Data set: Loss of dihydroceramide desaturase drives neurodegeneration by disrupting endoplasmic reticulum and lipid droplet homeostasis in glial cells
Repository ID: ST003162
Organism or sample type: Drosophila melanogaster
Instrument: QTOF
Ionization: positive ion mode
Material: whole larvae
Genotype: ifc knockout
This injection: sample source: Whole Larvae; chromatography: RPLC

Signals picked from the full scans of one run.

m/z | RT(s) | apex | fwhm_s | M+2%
57.070 | 994 | 2.1e3 | 43 | -
668.619 | 994 | 4.7e3 | 10 | 16
123.081 | 994 | 1.7e3 | 3 | -
97.064 | 995 | 1.6e3 | 5 | -
1465.012 | 995 | 1.6e3 | 7 | -
482.409 | 995 | 1.3e3 | 13 | -
421.440 | 995 | 1.3e3 | 7 | -
311.258 | 995 | 5.8e3 | 6 | -
531.472 | 995 | 4.2e3 | 6 | -
1454.520 | 995 | 2.9e3 | 6 | -
516.458 | 995 | 2.5e3 | 8 | -
537.450 | 995 | 1.9e3 | 7 | -
95.085 | 995 | 1.8e3 | 4 | -
191.180 | 995 | 1.6e3 | 6 | -
570.460 | 995 | 1.3e3 | 48 | -
1069.857 | 996 | 2.4e3 | 8 | -
296.258 | 996 | 2.2e3 | 29 | -
457.461 | 996 | 2.1e3 | 7 | -
280.264 | 996 | 2.1e3 | 15 | -
211.206 | 996 | 2.0e3 | 6 | -
109.101 | 996 | 1.3e3 | 8 | -
578.427 | 996 | 1.2e3 | 8 | -
792.575 | 996 | 5.8e3 | 12 | -
810.600 | 996 | 4.5e3 | 8 | 19
516.426 | 996 | 3.4e3 | 12 | -
303.253 | 996 | 2.4e3 | 5 | -
1462.081 | 996 | 2.1e3 | 6 | 50
775.573 | 996 | 1.6e3 | 4 | -
419.316 | 997 | 5.0e3 | 24 | 12
601.405 | 997 | 4.0e3 | 8 | -
572.471 | 997 | 3.4e3 | 8 | -
229.217 | 997 | 2.2e3 | 5 | -
209.191 | 997 | 2.1e3 | 7 | -
425.364 | 997 | 1.6e3 | 35 | -
540.535 | 997 | 3.9e3 | 36 | -
801.548 | 997 | 1.5e3 | 11 | -
568.457 | 998 | 4.4e3 | 5 | -
598.541 | 998 | 3.2e3 | 8 | -
584.525 | 998 | 2.9e3 | 9 | -
201.103 | 998 | 2.2e3 | 40 | -
570.508 | 998 | 1.8e3 | 6 | -
517.430 | 998 | 1.3e3 | 11 | -
664.623 | 998 | 6.1e3 | 17 | 20
595.388 | 998 | 1.4e3 | 7 | -
573.474 | 998 | 1.4e3 | 7 | -
149.024 | 999 | 2.0e3 | 16 | -
488.394 | 999 | 1.6e3 | 12 | -
577.423 | 999 | 3.1e3 | 10 | -
403.233 | 999 | 2.5e3 | 37 | -
820.582 | 999 | 1.3e3 | 7 | -
541.538 | 1000 | 1.6e3 | 33 | -
836.541 | 1000 | 1.3e3 | 8 | -
755.481 | 1001 | 5.0e3 | 13 | -
805.631 | 1001 | 1.8e3 | 13 | -
914.467 | 1001 | 1.8e3 | 13 | -
1476.503 | 1001 | 1.5e3 | 11 | -
800.474 | 1001 | 1.4e3 | 14 | -
770.562 | 1001 | 6.0e3 | 10 | -
1476.002 | 1001 | 2.8e3 | 12 | 55
828.474 | 1002 | 3.3e3 | 9 | -
776.461 | 1002 | 2.2e3 | 9 | -
600.520 | 1002 | 1.9e3 | 4 | -
1497.984 | 1002 | 1.9e3 | 6 | 41
896.460 | 1002 | 1.7e3 | 9 | -
845.463 | 1002 | 1.4e3 | 8 | -
858.455 | 1003 | 1.3e3 | 8 | -
1031.845 | 1003 | 3.9e3 | 5 | 28
822.457 | 1003 | 1.3e3 | 9 | -
763.535 | 1003 | 1.3e3 | 13 | -
665.550 | 1004 | 3.1e3 | 7 | -
438.379 | 1004 | 1.2e3 | 16 | -
628.551 | 1004 | 3.1e3 | 14 | -
565.422 | 1005 | 1.5e3 | 7 | -
572.524 | 1005 | 1.4e3 | 6 | -
879.544 | 1005 | 1.3e3 | 12 | -
1057.860 | 1005 | 3.9e3 | 5 | 30
707.508 | 1005 | 2.4e3 | 4 | -
311.258 | 1006 | 5.8e3 | 6 | -
271.227 | 1006 | 5.0e3 | 5 | -
600.552 | 1006 | 3.9e3 | 7 | -
499.435 | 1006 | 2.6e3 | 6 | -
638.572 | 1006 | 2.3e3 | 6 | -
176.971 | 1006 | 1.9e3 | 25 | -
586.537 | 1006 | 1.3e3 | 7 | -
302.305 | 1006 | 1.3e3 | 28 | -
862.554 | 1006 | 1.9e3 | 6 | -
589.404 | 1006 | 1.8e3 | 5 | -
831.645 | 1007 | 2.1e3 | 9 | -
355.284 | 1007 | 2.0e3 | 14 | -
556.481 | 1007 | 2.4e3 | 9 | -
810.539 | 1008 | 5.2e3 | 11 | 22
274.157 | 1008 | 1.3e3 | 21 | -
788.511 | 1008 | 2.5e3 | 9 | -
97.064 | 1008 | 1.3e3 | 9 | -
601.520 | 1009 | 7.9e3 | 6 | -
629.553 | 1009 | 1.3e3 | 14 | -
1484.068 | 1009 | 6.3e3 | 5 | 43
1506.049 | 1009 | 5.6e3 | 4 | 46
854.490 | 1009 | 3.5e3 | 9 | -
1528.032 | 1009 | 3.3e3 | 5 | 57
546.464 | 1009 | 1.3e3 | 13 | -
391.285 | 1010 | 1.9e3 | 22 | -
1528.535 | 1010 | 1.5e3 | 4 | -
1506.549 | 1010 | 1.4e3 | 5 | -
1517.038 | 1010 | 1.2e3 | 3 | -
829.643 | 1010 | 6.8e3 | 6 | -
800.592 | 1010 | 2.4e3 | 6 | 28
940.482 | 1010 | 1.7e3 | 8 | -
580.493 | 1011 | 5.8e3 | 7 | -
556.457 | 1011 | 2.1e3 | 3 | -
1550.014 | 1011 | 1.9e3 | 6 | 50
922.476 | 1011 | 1.7e3 | 9 | -
848.474 | 1011 | 1.5e3 | 9 | -
1529.537 | 1011 | 1.3e3 | 4 | -
815.627 | 1011 | 1.3e3 | 6 | -
826.491 | 1011 | 1.3e3 | 7 | -
802.476 | 1011 | 2.8e3 | 7 | 24
855.493 | 1011 | 1.9e3 | 10 | -
832.497 | 1011 | 1.5e3 | 9 | -
906.449 | 1011 | 1.3e3 | 9 | -
884.470 | 1012 | 1.4e3 | 10 | -
282.279 | 1012 | 2.5e3 | 47 | -
447.347 | 1012 | 1.5e3 | 37 | -
844.461 | 1012 | 1.4e3 | 9 | -
871.479 | 1013 | 1.8e3 | 8 | -
780.633 | 1013 | 1.6e3 | 8 | -
82.913 | 1013 | 1.4e3 | 20 | -
506.420 | 1013 | 1.5e3 | 32 | -
1194.817 | 1014 | 2.5e3 | 6 | -
521.381 | 1014 | 1.2e3 | 16 | -
1199.772 | 1014 | 1.6e3 | 6 | -
564.411 | 1015 | 2.3e3 | 14 | -
363.231 | 1015 | 1.9e3 | 16 | -
90.977 | 1015 | 1.8e3 | 15 | -
85.051 | 1015 | 2.9e3 | 21 | -
927.269 | 1015 | 1.8e3 | 5 | -
492.405 | 1015 | 1.4e3 | 31 | -
924.269 | 1016 | 4.1e3 | 5 | 71
1215.747 | 1016 | 3.0e3 | 5 | 40
543.481 | 1016 | 1.4e3 | 16 | -
550.459 | 1017 | 4.7e3 | 7 | 15
740.544 | 1017 | 3.5e3 | 6 | -
155.129 | 1017 | 2.1e3 | 39 | -
226.952 | 1017 | 1.8e3 | 14 | -
318.243 | 1017 | 1.7e3 | 17 | -
776.545 | 1017 | 1.6e3 | 6 | -
613.624 | 1017 | 2.8e3 | 6 | -
570.557 | 1017 | 2.7e3 | 7 | -
113.082 | 1017 | 2.4e3 | 32 | -
599.608 | 1017 | 2.3e3 | 6 | -
556.540 | 1017 | 2.1e3 | 7 | -
317.241 | 1018 | 3.4e3 | 16 | -
490.338 | 1018 | 1.5e3 | 31 | -
702.588 | 1019 | 6.2e3 | 6 | -
88.087 | 1019 | 3.8e3 | 27 | -
241.222 | 1019 | 2.4e3 | 16 | -
741.547 | 1019 | 1.6e3 | 8 | -
227.207 | 1019 | 1.5e3 | 15 | -
798.600 | 1019 | 5.4e3 | 8 | -
652.623 | 1019 | 2.4e3 | 9 | -
303.226 | 1019 | 1.7e3 | 16 | -
751.537 | 1019 | 1.6e3 | 9 | -
240.229 | 1019 | 1.4e3 | 15 | -
601.423 | 1020 | 6.5e3 | 13 | 18
748.486 | 1020 | 2.3e3 | 6 | -
726.504 | 1021 | 4.6e3 | 6 | 15
131.112 | 1021 | 3.3e3 | 28 | -
542.478 | 1021 | 3.2e3 | 16 | -
764.574 | 1021 | 1.4e3 | 8 | -
441.298 | 1022 | 2.6e3 | 16 | -
160.181 | 1022 | 2.1e3 | 17 | -
800.607 | 1022 | 1.3e3 | 8 | -
146.165 | 1022 | 2.2e3 | 18 | -
123.089 | 1022 | 2.2e3 | 37 | -
600.519 | 1022 | 1.7e3 | 9 | -
220.935 | 1022 | 1.7e3 | 15 | -
757.556 | 1022 | 1.4e3 | 13 | -
752.532 | 1022 | 1.4e3 | 5 | -
628.551 | 1023 | 4.1e3 | 6 | -
225.210 | 1023 | 3.5e3 | 14 | -
563.407 | 1023 | 5.7e3 | 14 | -
614.535 | 1023 | 2.5e3 | 7 | -
288.922 | 1023 | 1.4e3 | 15 | -
239.225 | 1024 | 6.9e3 | 15 | -
369.257 | 1024 | 1.5e3 | 15 | -
266.244 | 1024 | 1.3e3 | 15 | -
164.922 | 1024 | 1.3e3 | 14 | -
355.242 | 1024 | 1.3e3 | 17 | -
110.009 | 1025 | 1.5e3 | 44 | -
647.569 | 1025 | 1.5e3 | 15 | -
425.214 | 1025 | 2.2e3 | 15 | -
627.438 | 1026 | 7.3e3 | 4 | 15
80.948 | 1026 | 1.3e3 | 14 | -
52.005 | 1027 | 1.5e3 | 48 | -
606.509 | 1027 | 5.1e3 | 6 | 14
777.548 | 1027 | 4.8e3 | 7 | -
774.503 | 1027 | 1.7e3 | 5 | -
752.520 | 1028 | 4.4e3 | 6 | -
793.525 | 1028 | 1.4e3 | 8 | -
970.555 | 1029 | 2.9e3 | 9 | -
902.518 | 1029 | 2.6e3 | 9 | -
986.529 | 1029 | 2.1e3 | 10 | -
843.529 | 1029 | 2.0e3 | 9 | -
934.522 | 1029 | 1.6e3 | 18 | -
889.686 | 1029 | 4.8e3 | 9 | -
980.510 | 1029 | 2.7e3 | 9 | -
883.519 | 1029 | 2.7e3 | 9 | -
804.621 | 1030 | 1.9e3 | 8 | -
845.540 | 1030 | 1.8e3 | 9 | -
856.504 | 1030 | 1.6e3 | 7 | -
1191.336 | 1030 | 1.9e3 | 5 | -
801.546 | 1031 | 3.8e3 | 8 | -
1196.349 | 1031 | 2.7e3 | 5 | -
1192.338 | 1031 | 2.3e3 | 6 | -
817.063 | 1031 | 1.6e3 | 5 | -
813.554 | 1031 | 1.5e3 | 7 | -
1170.844 | 1031 | 1.4e3 | 5 | -
1542.645 | 1031 | 6.0e3 | 4 | -
1151.363 | 1031 | 3.0e3 | 4 | -
1205.345 | 1031 | 2.8e3 | 6 | -
779.558 | 1031 | 2.5e3 | 7 | -
958.529 | 1031 | 2.4e3 | 8 | -
665.583 | 1031 | 2.0e3 | 12 | -
399.770 | 1031 | 1.8e3 | 7 | -
1531.147 | 1031 | 1.6e3 | 5 | -
847.545 | 1031 | 1.5e3 | 5 | -
1585.132 | 1031 | 1.3e3 | 6 | -
773.080 | 1032 | 3.3e3 | 5 | -
844.536 | 1032 | 3.0e3 | 8 | -
790.556 | 1032 | 2.6e3 | 6 | -
1185.353 | 1032 | 2.2e3 | 5 | -
881.540 | 1032 | 2.2e3 | 7 | -
1230.342 | 1032 | 1.9e3 | 6 | -
912.525 | 1032 | 1.5e3 | 10 | -
1191.837 | 1032 | 2.8e3 | 4 | 70
890.689 | 1032 | 2.7e3 | 9 | -
884.525 | 1032 | 1.4e3 | 11 | -
841.529 | 1033 | 4.9e3 | 9 | -
1204.844 | 1033 | 2.3e3 | 7 | -
828.560 | 1033 | 1.7e3 | 11 | 43
791.558 | 1033 | 1.5e3 | 8 | -
969.502 | 1033 | 1.4e3 | 8 | -
842.527 | 1033 | 4.7e3 | 8 | -
880.535 | 1033 | 2.5e3 | 9 | -
184.073 | 1033 | 2.2e3 | 12 | -
913.529 | 1033 | 1.4e3 | 10 | -
964.532 | 1034 | 1.9e3 | 10 | -
1210.364 | 1034 | 1.2e3 | 10 | -
605.550 | 1035 | 2.9e3 | 6 | -
687.559 | 1035 | 1.5e3 | 11 | -
887.554 | 1035 | 1.4e3 | 9 | -
1217.851 | 1035 | 1.4e3 | 7 | -
570.472 | 1035 | 7.6e3 | 8 | 10
1175.364 | 1035 | 5.4e3 | 5 | -
1568.658 | 1036 | 1.4e3 | 4 | -
1209.861 | 1036 | 1.3e3 | 11 | -
785.085 | 1036 | 5.0e3 | 7 | -
1568.158 | 1036 | 3.8e3 | 6 | 62
1546.175 | 1036 | 3.7e3 | 8 | 53
1177.880 | 1036 | 1.6e3 | 5 | -
1218.353 | 1036 | 1.5e3 | 6 | -
1188.372 | 1037 | 5.7e3 | 5 | -
909.535 | 1037 | 2.3e3 | 8 | -
865.575 | 1037 | 1.7e3 | 8 | -
791.614 | 1038 | 2.5e3 | 7 | -
929.537 | 1038 | 1.5e3 | 10 | -
1581.168 | 1038 | 1.3e3 | 4 | -
882.521 | 1038 | 1.2e3 | 9 | -
812.597 | 1038 | 2.2e3 | 7 | -
907.554 | 1038 | 1.9e3 | 8 | -
1190.382 | 1039 | 3.0e3 | 7 | -
869.547 | 1039 | 2.1e3 | 17 | -
1224.375 | 1039 | 1.7e3 | 5 | -
817.073 | 1039 | 1.7e3 | 5 | -
412.778 | 1039 | 1.4e3 | 6 | -
839.568 | 1039 | 1.3e3 | 7 | -
1594.677 | 1039 | 4.1e3 | 4 | -
1235.373 | 1039 | 2.2e3 | 5 | -
1583.177 | 1039 | 2.0e3 | 5 | -
938.540 | 1039 | 1.7e3 | 9 | -
1243.860 | 1039 | 1.5e3 | 10 | -
945.560 | 1040 | 4.8e3 | 10 | -
916.704 | 1040 | 2.7e3 | 8 | -
1230.860 | 1040 | 2.6e3 | 6 | -
1269.363 | 1040 | 1.6e3 | 6 | -
908.549 | 1040 | 1.3e3 | 6 | -
748.584 | 1040 | 3.5e3 | 9 | 18
892.543 | 1040 | 2.7e3 | 9 | -
870.552 | 1040 | 2.5e3 | 9 | -
984.545 | 1040 | 2.0e3 | 9 | -
854.573 | 1040 | 1.8e3 | 9 | -
805.574 | 1040 | 1.8e3 | 9 | -
830.637 | 1040 | 1.6e3 | 8 | -
799.600 | 1040 | 1.5e3 | 7 | -
840.070 | 1040 | 1.4e3 | 5 | -
960.530 | 1040 | 1.3e3 | 14 | -
894.562 | 1041 | 5.8e3 | 9 | -
827.562 | 1041 | 3.6e3 | 8 | -
906.550 | 1041 | 2.3e3 | 10 | -
915.701 | 1041 | 4.3e3 | 9 | -
928.534 | 1041 | 2.6e3 | 10 | -
816.567 | 1041 | 1.7e3 | 14 | -
873.561 | 1041 | 1.6e3 | 8 | -
990.547 | 1042 | 1.9e3 | 9 | 36
996.570 | 1042 | 2.0e3 | 11 | -
1006.527 | 1042 | 2.0e3 | 11 | -
123.086 | 1042 | 1.6e3 | 8 | -
603.421 | 1043 | 3.8e3 | 5 | -
513.452 | 1043 | 3.1e3 | 6 | -
1012.544 | 1043 | 1.8e3 | 11 | -
596.489 | 1043 | 3.4e3 | 8 | -
614.571 | 1044 | 4.1e3 | 5 | -
803.565 | 1044 | 2.6e3 | 5 | -
601.444 | 1044 | 2.6e3 | 5 | -
600.554 | 1044 | 1.5e3 | 5 | -
834.522 | 1045 | 1.4e3 | 6 | -
813.547 | 1045 | 1.7e3 | 8 | -
575.428 | 1046 | 5.8e3 | 6 | -
225.209 | 1046 | 2.6e3 | 6 | -
549.413 | 1046 | 1.9e3 | 10 | -
226.952 | 1046 | 1.3e3 | 7 | -
220.934 | 1046 | 1.3e3 | 7 | -
790.560 | 1047 | 7.4e3 | 8 | 19
239.225 | 1047 | 5.1e3 | 6 | -
570.472 | 1047 | 6.9e3 | 7 | -
812.544 | 1047 | 2.7e3 | 9 | -
318.242 | 1047 | 1.4e3 | 11 | -
591.403 | 1048 | 3.5e3 | 4 | -
241.222 | 1048 | 2.1e3 | 5 | -
983.875 | 1048 | 1.5e3 | 6 | -
654.566 | 1048 | 1.7e3 | 6 | -
1073.892 | 1048 | 1.5e3 | 4 | -
777.548 | 1049 | 1.3e3 | 6 | -
629.435 | 1049 | 1.3e3 | 7 | -
898.477 | 1050 | 1.8e3 | 9 | -
738.586 | 1050 | 3.3e3 | 5 | -
822.598 | 1050 | 2.2e3 | 4 | -
564.460 | 1050 | 1.5e3 | 6 | -
81.913 | 1050 | 1.3e3 | 67 | -
806.568 | 1050 | 1.3e3 | 14 | -
835.601 | 1050 | 1.3e3 | 10 | -
800.616 | 1051 | 7.7e3 | 7 | 17
1099.908 | 1051 | 5.0e3 | 5 | 27
612.556 | 1051 | 1.6e3 | 6 | -
608.467 | 1051 | 1.6e3 | 7 | -
797.586 | 1051 | 3.6e3 | 8 | -
539.467 | 1051 | 2.8e3 | 6 | -
626.576 | 1051 | 2.0e3 | 4 | -
808.497 | 1051 | 1.6e3 | 8 | -
640.587 | 1052 | 5.8e3 | 7 | -
286.246 | 1052 | 1.9e3 | 5 | -
737.513 | 1052 | 1.5e3 | 6 | -
302.305 | 1052 | 1.4e3 | 7 | -
834.598 | 1052 | 2.5e3 | 8 | -
1121.267 | 1052 | 2.0e3 | 6 | -
731.542 | 1052 | 1.4e3 | 16 | -
1458.550 | 1053 | 3.1e3 | 4 | -
763.585 | 1053 | 2.5e3 | 7 | -
1469.040 | 1053 | 2.2e3 | 5 | -
802.490 | 1053 | 2.1e3 | 8 | -
773.590 | 1053 | 1.6e3 | 12 | -
1491.025 | 1053 | 1.5e3 | 5 | -
1480.032 | 1053 | 5.3e3 | 5 | 53
830.489 | 1053 | 3.7e3 | 9 | -
1502.015 | 1053 | 2.5e3 | 7 | 53
516.426 | 1053 | 2.3e3 | 17 | -
1111.278 | 1053 | 1.5e3 | 4 | -
580.427 | 1053 | 1.3e3 | 8 | -
696.650 | 1054 | 4.2e3 | 9 | -
791.626 | 1054 | 2.6e3 | 6 | -
296.259 | 1054 | 2.0e3 | 27 | -
651.567 | 1054 | 1.5e3 | 15 | -
579.524 | 1054 | 1.4e3 | 6 | -
916.482 | 1054 | 1.2e3 | 8 | -
1480.534 | 1054 | 3.2e3 | 5 | -
1121.769 | 1054 | 2.7e3 | 6 | -
1491.524 | 1054 | 2.0e3 | 5 | -
777.599 | 1054 | 1.9e3 | 7 | -
1129.752 | 1054 | 1.3e3 | 5 | -
527.523 | 1055 | 1.8e3 | 7 | -
824.472 | 1055 | 1.7e3 | 9 | -
1132.260 | 1055 | 1.4e3 | 6 | -
526.519 | 1055 | 2.9e3 | 8 | -
548.500 | 1055 | 2.2e3 | 4 | -
831.493 | 1055 | 1.7e3 | 9 | -
596.489 | 1056 | 2.6e3 | 7 | -
778.476 | 1056 | 2.4e3 | 9 | -
847.478 | 1056 | 1.7e3 | 11 | -
1462.082 | 1057 | 2.5e3 | 6 | 41
1484.064 | 1057 | 2.1e3 | 5 | 38
1506.047 | 1057 | 1.9e3 | 4 | -
558.475 | 1059 | 4.6e3 | 5 | -
756.551 | 1059 | 1.9e3 | 7 | -
628.550 | 1059 | 1.5e3 | 7 | -
578.517 | 1059 | 6.0e3 | 13 | -
794.650 | 1059 | 1.9e3 | 8 | -
1151.938 | 1060 | 2.0e3 | 7 | -
817.641 | 1060 | 1.7e3 | 7 | -
1521.070 | 1060 | 1.4e3 | 5 | -
556.527 | 1060 | 8.7e3 | 5 | 9
